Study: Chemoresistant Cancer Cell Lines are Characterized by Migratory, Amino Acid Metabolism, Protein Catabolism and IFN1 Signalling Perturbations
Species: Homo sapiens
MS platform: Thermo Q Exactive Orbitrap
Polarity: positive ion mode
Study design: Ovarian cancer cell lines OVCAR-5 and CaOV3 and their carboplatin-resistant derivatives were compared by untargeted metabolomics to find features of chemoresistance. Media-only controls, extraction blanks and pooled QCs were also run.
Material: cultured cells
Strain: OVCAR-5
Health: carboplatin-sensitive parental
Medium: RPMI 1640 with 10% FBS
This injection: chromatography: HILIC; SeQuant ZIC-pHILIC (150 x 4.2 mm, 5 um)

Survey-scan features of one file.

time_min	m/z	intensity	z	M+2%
9.53	144.9727	3.4e6	-	-
9.53	294.1545	2.7e6	-	-
9.53	225.1313	7.6e5	-	-
9.53	232.1906	7.3e5	-	-
9.53	236.0726	7.0e5	-	-
9.53	263.0694	6.9e5	-	-
9.53	246.8763	6.2e5	-	-
9.55	146.9643	9.5e5	-	-
9.55	246.0429	9.1e5	-	-
9.55	246.0125	7.4e5	-	-
9.56	146.9964	9.9e5	-	-
9.56	263.1681	7.8e5	-	-
9.58	156.0768	1.5e6	-	-
9.58	144.9339	1.1e6	-	-
9.58	472.3763	8.0e5	-	-
9.58	315.1584	7.1e5	-	-
9.58	212.0678	6.2e5	-	-
9.59	144.9636	2.9e6	-	-
9.59	144.9977	2.3e6	-	-
9.59	445.1652	1.6e6	-	-
9.59	166.0636	1.1e6	-	-
9.59	114.0915	6.6e5	-	-
9.59	370.7535	6.0e5	-	-
9.59	423.1828	5.8e5	-	-
9.61	269.0351	2.0e6	-	-
9.61	271.0329	1.2e6	-	-
9.61	120.0657	9.7e5	-	-
9.61	111.0811	6.6e5	-	-
9.61	103.9508	6.2e5	-	-
9.62	355.1499	2.0e6	-	-
9.62	210.0502	1.6e6	-	-
9.62	103.0543	1.6e6	-	-
9.62	188.0683	1.4e6	-	-
9.62	131.9617	1.1e6	-	-
9.62	279.1589	6.6e5	-	-
9.62	100.1121	6.4e5	-	-
9.62	190.0849	6.1e5	-	-
9.64	303.0708	2.0e6	-	-
9.64	238.9147	1.7e6	-	-
9.64	146.9707	1.3e6	-	-
9.64	131.0490	1.2e6	-	-
9.65	331.1652	1.1e6	-	-
9.65	215.0942	9.5e5	-	-
9.65	383.2176	9.0e5	-	-
9.65	107.0492	8.3e5	-	-
9.67	166.1107	1.8e6	-	-
9.67	166.0584	1.6e6	-	-
9.67	118.0653	1.6e6	-	-
9.67	146.9569	1.3e6	-	-
9.67	378.1769	1.2e6	-	-
9.67	212.1290	1.0e6	-	-
9.67	387.2008	9.0e5	-	-
9.67	325.0530	8.3e5	-	-
9.67	207.1129	8.0e5	-	-
9.67	758.5664	7.0e5	-	-
9.67	146.0813	6.6e5	-	-
9.67	422.7438	5.9e5	-	-
9.69	145.0024	3.2e6	-	-
9.69	166.0747	1.5e6	-	-
9.69	147.0010	1.5e6	-	-
9.69	746.6045	1.3e6	-	-
9.69	212.0741	1.2e6	-	-
9.69	175.1181	8.6e5	-	-
9.70	175.1102	1.6e6	-	-
9.70	149.0598	1.4e6	-	-
9.72	146.9336	7.7e5	-	-
9.72	176.1054	6.6e5	-	-
9.73	212.0537	1.9e6	-	-
9.73	214.1001	1.9e6	-	-
9.73	167.0836	9.0e5	-	-
9.73	193.0947	7.9e5	-	-
9.73	732.5521	6.3e5	-	-
9.75	295.1289	1.4e6	-	-
9.75	190.1076	7.0e5	-	-
9.76	184.1182	6.7e5	-	-
9.78	189.0736	9.1e5	-	-
9.78	219.0976	8.3e5	-	-
9.78	356.2795	6.8e5	-	-
9.79	219.0015	8.0e5	-	-
9.79	480.1627	6.1e5	-	-
9.81	419.0569	5.8e5	-	-
9.82	144.1021	1.9e6	-	-
9.82	217.0032	1.8e6	-	-
9.84	147.9775	2.0e6	-	-
9.84	145.0264	1.3e6	-	-
9.84	227.6770	1.2e6	-	-
9.84	277.2292	8.2e5	-	-
9.84	422.7447	7.1e5	-	-
9.85	210.8989	1.4e6	-	-
9.85	462.3498	9.3e5	-	-
9.85	88.0756	6.7e5	-	-
9.87	167.0372	1.3e6	-	-
9.87	131.1624	1.2e6	-	-
9.87	144.9391	1.1e6	-	-
9.87	269.0746	7.2e5	-	-
9.87	227.1874	6.9e5	-	-
9.88	158.0814	1.7e6	-	-
9.88	153.8596	1.0e6	-	-
9.88	235.8883	8.8e5	-	-
9.88	227.1136	7.9e5	-	-
9.88	137.0711	5.8e5	-	-
9.90	104.0707	2.9e6	-	-
9.90	164.0376	2.2e6	-	-
9.90	600.4045	1.1e6	-	-
9.90	235.6888	7.7e5	-	-
9.90	413.2883	7.4e5	-	-
9.90	245.1497	7.3e5	-	-
9.90	701.4914	6.5e5	-	-
9.90	114.0915	5.8e5	-	-
9.91	146.9997	7.4e5	-	-
9.93	193.0583	7.4e5	-	-
9.93	176.0918	7.1e5	-	-
9.94	146.0273	1.0e6	-	-
9.94	172.1164	9.2e5	-	-
9.96	277.2294	6.8e5	-	-
9.97	148.0968	3.5e6	-	-
9.97	145.0278	1.4e6	-	-
9.97	225.1314	7.2e5	-	-
9.97	340.7386	6.5e5	-	-
9.97	229.1812	6.3e5	-	-
9.99	148.0606	2.2e6	-	-
9.99	212.0741	1.2e6	-	-
10.00	144.9977	2.2e6	-	-
10.00	146.9962	1.0e6	-	-
10.02	144.9624	3.3e6	-	-
10.02	146.9594	1.6e6	-	-
10.02	132.0849	1.3e6	-	-
10.03	145.0054	2.0e6	-	-
10.03	130.0599	1.5e6	-	-
10.03	147.0033	1.1e6	-	-
10.03	85.0283	8.0e5	-	-
10.03	104.9589	7.7e5	-	-
10.05	191.0664	2.0e6	-	-
10.05	213.0481	5.9e5	-	-
10.06	372.7505	7.6e5	-	-
10.11	218.0351	8.0e5	-	-
10.11	146.0814	5.6e5	-	-
10.13	159.0651	1.3e6	-	-
10.13	212.1162	1.1e6	-	-
10.13	322.8672	7.2e5	-	-
10.13	374.7485	6.8e5	-	-
10.14	130.0598	1.7e6	-	-
10.14	207.1028	5.7e5	-	-
10.16	131.0471	1.0e6	-	-
10.16	300.1203	9.2e5	-	-
10.16	213.1325	7.6e5	-	-
10.16	130.0872	7.5e5	-	-
10.16	137.0686	7.0e5	-	-
10.17	219.0975	1.3e6	-	-
10.17	236.0723	8.7e5	-	-
10.17	123.9550	6.7e5	-	-
10.17	225.1315	6.3e5	-	-
10.19	173.1284	3.3e6	-	-
10.19	221.0919	2.6e6	-	-
10.19	132.0632	2.4e6	-	-
10.19	235.0501	2.1e6	-	-
10.19	208.0983	2.1e6	-	-
10.19	130.0658	1.4e6	-	-
10.19	258.1083	1.3e6	-	-
10.19	204.0466	9.8e5	-	-
10.19	235.9255	9.5e5	-	-
10.19	151.8616	8.1e5	-	-
10.19	504.3264	7.2e5	-	-
10.19	128.0709	6.5e5	-	-
10.20	204.1430	2.6e6	-	-
10.20	85.0284	2.0e6	-	-
10.20	787.6016	1.1e6	-	-
10.20	210.1143	8.9e5	-	-
10.20	514.3113	7.0e5	-	-
10.22	343.1895	3.6e6	1	-
10.22	87.0999	2.9e6	-	-
10.22	204.0911	2.1e6	-	-
10.22	584.4378	1.3e6	-	-
10.22	131.3374	1.1e6	-	-
10.22	138.1218	1.1e6	-	-
10.22	349.7662	7.8e5	-	-
10.22	86.0988	6.1e5	-	-
10.22	476.1342	5.9e5	-	-
10.23	303.0562	2.4e6	-	-
10.23	204.0974	1.4e6	-	-
10.23	326.1087	1.1e6	-	-
10.23	475.1356	7.5e5	-	-
10.25	786.5991	2.3e6	-	-
10.25	324.1103	1.5e6	-	-
10.25	405.8066	1.3e6	-	-
10.25	358.2698	1.3e6	-	-
10.25	701.4912	9.2e5	-	-
10.25	761.5856	8.9e5	-	-
10.25	747.6064	8.0e5	-	-
10.25	237.0484	7.7e5	-	-
10.26	138.1158	2.9e6	-	-
10.26	85.0285	1.7e6	-	-
10.26	454.1525	1.2e6	-	-
10.28	133.0993	3.3e6	-	-
10.28	230.2477	8.0e5	-	-
10.28	456.1504	7.5e5	-	-
10.28	103.9588	7.2e5	-	-
10.31	131.0475	1.0e6	-	-
10.31	340.2811	9.0e5	-	-
10.32	100.1121	8.4e5	-	-
